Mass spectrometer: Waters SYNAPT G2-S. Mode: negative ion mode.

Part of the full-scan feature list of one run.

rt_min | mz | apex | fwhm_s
13.28 | 393.166 | 2.8e2 | 32
13.28 | 845.734 | 2.3e2 | 43
13.34 | 104.954 | 5.2e2 | 149
13.42 | 297.151 | 4.1e2 | 73
13.48 | 136.862 | 9.8e2 | 25
13.48 | 149.994 | 8.9e2 | 48
13.48 | 340.830 | 3.2e2 | 51
13.55 | 118.927 | 1.5e3 | 25
13.55 | 288.616 | 1.3e3 | 20
13.55 | 184.876 | 1.1e3 | 16
13.55 | 280.620 | 1.1e3 | 20
13.55 | 200.880 | 8.5e2 | 13
13.55 | 224.061 | 8.5e2 | 16
13.55 | 166.923 | 6.6e2 | 21
13.55 | 245.065 | 6.2e2 | 13
13.55 | 186.874 | 4.9e2 | 13
13.61 | 168.988 | 1.3e3 | 20
13.61 | 135.902 | 9.8e2 | 28
13.61 | 261.848 | 6.3e2 | 28
13.61 | 326.900 | 5.0e2 | 60
13.61 | 309.854 | 3.9e2 | 40
13.61 | 505.794 | 2.7e2 | 20
13.69 | 196.911 | 6.2e2 | 20
13.69 | 229.873 | 5.8e2 | 36
13.69 | 166.910 | 5.3e2 | 56
13.69 | 443.823 | 4.1e2 | 44
13.69 | 272.876 | 4.1e2 | 33
13.69 | 279.856 | 3.7e2 | 71
13.69 | 152.922 | 3.2e2 | 48
13.69 | 231.870 | 3.2e2 | 31
13.69 | 437.841 | 3.1e2 | 48
13.69 | 469.771 | 2.7e2 | 36
13.69 | 295.827 | 2.5e2 | 23
13.75 | 307.852 | 1.4e3 | 25
13.75 | 488.820 | 1.3e3 | 36
13.75 | 163.940 | 1.2e3 | 44
13.75 | 263.862 | 1.1e3 | 33
13.75 | 149.907 | 1.1e3 | 44
13.75 | 278.850 | 9.2e2 | 28
13.75 | 323.851 | 8.9e2 | 25
